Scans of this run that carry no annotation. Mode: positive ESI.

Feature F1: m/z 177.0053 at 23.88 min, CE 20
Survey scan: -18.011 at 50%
<mz>118.0858</mz>
<intensity>100</intensity>

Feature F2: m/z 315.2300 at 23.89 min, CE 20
<mz>315.2301</mz>
<intensity>100</intensity>

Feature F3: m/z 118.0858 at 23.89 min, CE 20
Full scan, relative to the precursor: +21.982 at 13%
<mz>118.0862</mz>
<intensity>100</intensity>

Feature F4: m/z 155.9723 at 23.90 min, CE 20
<mz>98.9748</mz>
<intensity>100</intensity>

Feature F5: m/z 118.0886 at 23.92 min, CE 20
<mz>118.0869</mz>
<intensity>100</intensity>

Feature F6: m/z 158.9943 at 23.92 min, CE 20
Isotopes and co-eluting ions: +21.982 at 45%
<mz>98.9753</mz>
<intensity>100</intensity>

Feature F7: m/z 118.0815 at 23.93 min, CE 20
<mz>118.0860</mz>
<intensity>100</intensity>

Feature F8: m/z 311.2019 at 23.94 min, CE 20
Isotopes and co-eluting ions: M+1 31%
<mz>311.1975</mz>
<intensity>100</intensity>

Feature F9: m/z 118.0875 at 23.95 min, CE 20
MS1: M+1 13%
<mz>118.0864</mz>
<intensity>100</intensity>

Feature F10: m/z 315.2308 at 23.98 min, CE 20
<mz>315.2322</mz>
<intensity>100</intensity>

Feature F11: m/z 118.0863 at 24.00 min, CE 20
<mz>118.0860</mz>
<intensity>100</intensity>

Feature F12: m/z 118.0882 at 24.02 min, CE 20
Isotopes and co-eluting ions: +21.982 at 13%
<mz>118.0871</mz>
<intensity>100</intensity>

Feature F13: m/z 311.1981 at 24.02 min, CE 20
<mz>311.1996</mz>
<intensity>100</intensity>

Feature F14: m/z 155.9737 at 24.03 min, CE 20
<mz>98.9760</mz>
<intensity>100</intensity>

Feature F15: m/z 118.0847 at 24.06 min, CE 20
<mz>118.0861</mz>
<intensity>100</intensity>

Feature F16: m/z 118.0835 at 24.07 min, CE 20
<mz>118.0863</mz>
<intensity>100</intensity>

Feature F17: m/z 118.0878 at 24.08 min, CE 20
<mz>118.0864</mz>
<intensity>100</intensity>

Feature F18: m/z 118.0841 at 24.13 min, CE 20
<mz>118.0866</mz>
<intensity>100</intensity>

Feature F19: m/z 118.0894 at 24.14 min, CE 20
<mz>118.0865</mz>
<intensity>100</intensity>

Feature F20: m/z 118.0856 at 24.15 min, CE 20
<mz>118.0863</mz>
<intensity>100</intensity>

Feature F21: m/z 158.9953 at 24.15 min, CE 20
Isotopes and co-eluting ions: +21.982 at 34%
<mz>98.9754</mz>
<intensity>100</intensity>

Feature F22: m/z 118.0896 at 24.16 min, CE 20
<mz>118.0863</mz>
<intensity>100</intensity>

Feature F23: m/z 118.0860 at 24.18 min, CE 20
<mz>118.0860</mz>
<intensity>100</intensity>

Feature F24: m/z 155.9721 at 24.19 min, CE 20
<mz>98.9765</mz>
<intensity>100</intensity>

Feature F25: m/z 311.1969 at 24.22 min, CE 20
<mz>223.1127 311.2001</mz>
<intensity>57 100</intensity>

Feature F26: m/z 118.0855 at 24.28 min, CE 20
<mz>118.0861</mz>
<intensity>100</intensity>

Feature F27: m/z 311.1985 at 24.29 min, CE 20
<mz>311.2002</mz>
<intensity>100</intensity>

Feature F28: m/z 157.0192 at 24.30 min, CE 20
<mz>98.9754</mz>
<intensity>100</intensity>

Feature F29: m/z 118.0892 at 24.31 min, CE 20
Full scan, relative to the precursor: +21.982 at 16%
<mz>118.0856</mz>
<intensity>100</intensity>

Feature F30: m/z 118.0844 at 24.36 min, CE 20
<mz>118.0857</mz>
<intensity>100</intensity>

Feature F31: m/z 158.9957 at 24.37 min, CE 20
<mz>98.9752</mz>
<intensity>100</intensity>

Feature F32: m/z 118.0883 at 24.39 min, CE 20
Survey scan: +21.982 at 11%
<mz>118.0856</mz>
<intensity>100</intensity>

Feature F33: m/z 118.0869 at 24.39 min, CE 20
<mz>118.0868</mz>
<intensity>100</intensity>

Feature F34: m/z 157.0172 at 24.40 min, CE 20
<mz>98.9743</mz>
<intensity>100</intensity>

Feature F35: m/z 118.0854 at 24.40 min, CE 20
<mz>118.0869</mz>
<intensity>100</intensity>

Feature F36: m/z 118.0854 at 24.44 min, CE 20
<mz>118.0857</mz>
<intensity>100</intensity>

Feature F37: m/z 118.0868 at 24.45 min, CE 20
<mz>118.0860</mz>
<intensity>100</intensity>

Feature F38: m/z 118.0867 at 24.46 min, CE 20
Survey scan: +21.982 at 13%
<mz>118.0866</mz>
<intensity>100</intensity>

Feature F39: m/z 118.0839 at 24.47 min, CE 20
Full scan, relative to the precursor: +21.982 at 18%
<mz>118.0865</mz>
<intensity>100</intensity>

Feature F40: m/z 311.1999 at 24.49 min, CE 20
<mz>311.2008</mz>
<intensity>100</intensity>

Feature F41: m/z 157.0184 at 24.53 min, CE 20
<mz>98.9749</mz>
<intensity>100</intensity>

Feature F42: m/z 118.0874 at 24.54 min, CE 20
<mz>118.0863</mz>
<intensity>100</intensity>

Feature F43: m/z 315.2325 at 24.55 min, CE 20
<mz>315.2307</mz>
<intensity>100</intensity>

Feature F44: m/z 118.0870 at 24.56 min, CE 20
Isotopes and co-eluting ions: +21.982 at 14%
<mz>118.0865</mz>
<intensity>100</intensity>

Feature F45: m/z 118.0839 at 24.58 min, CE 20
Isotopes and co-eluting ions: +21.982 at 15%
<mz>118.0858</mz>
<intensity>100</intensity>

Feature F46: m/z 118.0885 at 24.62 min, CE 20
<mz>118.0861</mz>
<intensity>100</intensity>

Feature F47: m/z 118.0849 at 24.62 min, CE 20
<mz>118.0864</mz>
<intensity>100</intensity>

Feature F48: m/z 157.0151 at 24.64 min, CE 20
<mz>98.9751</mz>
<intensity>100</intensity>

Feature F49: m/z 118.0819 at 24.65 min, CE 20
<mz>72.0806</mz>
<intensity>100</intensity>

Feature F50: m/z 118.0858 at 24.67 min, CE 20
<mz>118.0862</mz>
<intensity>100</intensity>

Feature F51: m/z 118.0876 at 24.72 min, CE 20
<mz>118.0871</mz>
<intensity>100</intensity>

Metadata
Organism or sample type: Homo sapiens
Acquired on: Bruker Impact II QqTOF
Preparation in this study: Serum extracted with methanol and methyl tert-butyl ether, polar phase reconstituted in acetonitrile/water; HILIC (SeQuant ZIC-pHILIC) LC-MS/MS on Bruker Impact II QqTOF, data-dependent acquisition, positive mode.
This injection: method: HILIC; SeQuant ZIC-pHILIC Column; Bruker Impact II QqTOF; material: serum; clinical group: compensated NAFLD-related cirrhosis; chromatography: HILIC; SeQuant ZIC-pHILIC Column
Data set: Cirrhosis-related metabolomics study
Repository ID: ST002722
